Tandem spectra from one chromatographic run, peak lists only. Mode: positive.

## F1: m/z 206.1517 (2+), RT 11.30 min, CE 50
**10-100%** 58.0648, 60.3150, 84.0806, 96.9706, 121.9342, 187.4035, 206.1514

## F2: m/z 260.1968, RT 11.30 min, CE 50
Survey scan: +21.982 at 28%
**10-100%** 54.6571, 65.1153, 84.0807, 91.8731, 147.1135

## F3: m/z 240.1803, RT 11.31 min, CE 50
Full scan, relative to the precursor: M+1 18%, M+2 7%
**10-100%** 50.7811, 224.4161

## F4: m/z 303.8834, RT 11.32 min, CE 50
**10-100%** 58.0651, 91.0542, 212.2365
**0-10%** 117.8730

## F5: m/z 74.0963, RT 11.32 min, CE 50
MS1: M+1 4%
**10-100%** 46.0651, 74.0964

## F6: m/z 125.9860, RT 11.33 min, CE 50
**10-100%** 48.9073, 72.0428, 108.0448

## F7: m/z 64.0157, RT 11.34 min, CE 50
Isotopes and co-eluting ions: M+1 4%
**10-100%** 41.2537, 51.5099

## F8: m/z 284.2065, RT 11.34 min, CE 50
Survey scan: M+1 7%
**10-100%** 52.4728, 69.6534, 89.4422, 246.1427

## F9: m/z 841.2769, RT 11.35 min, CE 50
**10-100%** 829.3922

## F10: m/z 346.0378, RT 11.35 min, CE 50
**10-100%** 57.0430, 60.0815, 125.8703, 127.9714, 276.8315, 333.1277

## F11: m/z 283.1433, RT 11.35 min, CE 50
**10-100%** 89.0596, 144.1020, 204.5581, 270.3695

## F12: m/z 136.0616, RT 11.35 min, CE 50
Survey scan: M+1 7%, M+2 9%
**10-100%** 136.0619
**0-10%** 68.7188

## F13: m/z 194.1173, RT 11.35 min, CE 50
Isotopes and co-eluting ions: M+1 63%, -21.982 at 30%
**10-100%** 58.0652, 107.0492, 135.0439, 194.1173
**0-10%** 71.0105

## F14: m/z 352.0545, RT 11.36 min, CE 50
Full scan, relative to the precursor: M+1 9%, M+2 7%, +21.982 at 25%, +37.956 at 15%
**10-100%** 196.0791, 223.0123, 335.0331, 352.0534

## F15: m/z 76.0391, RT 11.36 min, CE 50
**10-100%** 44.6634, 63.4418, 64.7950, 69.5025, 71.8305

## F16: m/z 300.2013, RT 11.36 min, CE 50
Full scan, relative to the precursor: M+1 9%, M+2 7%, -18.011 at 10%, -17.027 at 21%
**10-100%** 64.1787, 85.2484, 89.4896, 92.3409, 94.8198, 101.2982, 112.5863, 216.4479, 274.5067, 281.3593

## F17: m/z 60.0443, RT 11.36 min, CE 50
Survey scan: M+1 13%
**10-100%** 43.0178, 60.0443
**0-10%** 42.0338

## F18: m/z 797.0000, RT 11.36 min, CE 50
**10-100%** 110.0711, 282.8233, 400.0171

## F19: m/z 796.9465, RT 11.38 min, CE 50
**10-100%** 84.0808, 86.0962, 110.0712, 120.9914, 290.0367, 328.7273, 509.5601, 635.8292, 733.7844

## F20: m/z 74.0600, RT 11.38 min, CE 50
**10-100%** 46.0651

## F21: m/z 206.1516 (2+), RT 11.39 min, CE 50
**10-100%** 58.0651, 70.0651, 84.0808, 206.1520
**0-10%** 56.0861, 60.0808, 90.4830, 113.4002, 116.9745, 128.1069, 133.1206, 138.0918, 161.6276, 170.0128, 183.1499, 183.6228, 184.1564, 228.4227, 240.1745, 240.2064, 241.1547, 243.3660

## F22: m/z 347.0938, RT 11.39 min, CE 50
**10-100%** 53.0034, 191.8202, 234.2639, 339.2780, 347.0908

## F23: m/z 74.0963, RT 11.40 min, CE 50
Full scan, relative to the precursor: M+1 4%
**10-100%** 46.0651, 74.0964

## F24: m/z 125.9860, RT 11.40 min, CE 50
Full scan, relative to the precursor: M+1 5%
**10-100%** 43.3208, 45.2660, 74.4747, 92.8381, 92.8465, 108.0443, 117.2008, 122.3466

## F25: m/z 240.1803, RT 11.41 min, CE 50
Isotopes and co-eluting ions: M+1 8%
**10-100%** 57.1785, 58.4543, 62.4400, 131.4810

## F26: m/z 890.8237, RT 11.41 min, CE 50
**10-100%** 577.5225

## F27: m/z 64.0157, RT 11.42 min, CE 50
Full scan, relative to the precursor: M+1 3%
**10-100%** 43.2596, 59.4652

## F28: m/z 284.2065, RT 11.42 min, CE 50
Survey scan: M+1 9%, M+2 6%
**10-100%** 60.7057, 70.7528, 99.2805, 111.1509, 114.3115, 125.0648, 143.6698, 166.4202, 185.7227

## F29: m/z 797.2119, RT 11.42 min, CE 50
**10-100%** 84.0808, 86.0964, 110.0713, 120.0813, 129.1026, 227.2063

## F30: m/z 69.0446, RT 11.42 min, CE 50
**10-100%** 45.9459, 54.1650, 64.1203, 69.0447
**0-10%** 47.1817, 50.4650, 64.8550

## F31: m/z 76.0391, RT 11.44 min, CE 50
**10-100%** 52.8646, 54.7493

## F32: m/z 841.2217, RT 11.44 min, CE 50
**10-100%** 480.6093

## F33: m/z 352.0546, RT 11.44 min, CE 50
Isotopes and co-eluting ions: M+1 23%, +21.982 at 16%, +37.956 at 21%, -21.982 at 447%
**10-100%** 62.6635, 98.0720, 140.6883, 145.3336, 152.2541, 217.7073, 237.9576, 276.6353

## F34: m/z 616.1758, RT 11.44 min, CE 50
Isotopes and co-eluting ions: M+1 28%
**10-100%** 121.8505, 233.1460, 320.3694, 497.1427, 498.1490, 557.1628, 616.1758

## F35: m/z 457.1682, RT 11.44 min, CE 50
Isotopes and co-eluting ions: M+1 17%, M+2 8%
**10-100%** 121.5010, 127.0327, 203.2677

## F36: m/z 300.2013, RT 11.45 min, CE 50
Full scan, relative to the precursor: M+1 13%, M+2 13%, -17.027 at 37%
**10-100%** 69.5378, 88.9289, 109.6395, 120.5847, 145.5078, 154.2533, 157.3055, 293.4990

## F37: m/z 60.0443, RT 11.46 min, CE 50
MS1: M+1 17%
**10-100%** 43.0178, 60.0444
**0-10%** 42.0339, 44.9549, 51.1513, 51.6536

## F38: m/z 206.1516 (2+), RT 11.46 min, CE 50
**10-100%** 58.0651, 70.0651, 84.0807, 206.1519
**0-10%** 53.7223, 59.0728, 60.0807, 62.3689, 63.7221, 67.0542, 69.0332, 75.6687, 98.0961, 116.4955, 120.6659, 124.0757, 128.1068, 130.0867, 138.0911, 140.9152, 142.0896, 161.6277, 183.1491, 183.6027, 183.6228, 184.1573, 240.1694, 240.2083, 241.1537, 312.0205, 335.8641

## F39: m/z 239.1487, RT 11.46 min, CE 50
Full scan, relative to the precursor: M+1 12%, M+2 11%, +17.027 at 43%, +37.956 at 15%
**10-100%** 70.0654, 89.0598, 142.9716

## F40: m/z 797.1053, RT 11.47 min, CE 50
**10-100%** 84.0805, 86.0962, 110.0715, 123.0027, 366.7731, 387.4303

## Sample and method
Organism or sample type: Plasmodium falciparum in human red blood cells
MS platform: Thermo Orbitrap Exploris 240
Treatment: vehicle (DMSO)
Material: red blood cells
Health: infected
Strain: PfD7-GFP
Time: 8 h
This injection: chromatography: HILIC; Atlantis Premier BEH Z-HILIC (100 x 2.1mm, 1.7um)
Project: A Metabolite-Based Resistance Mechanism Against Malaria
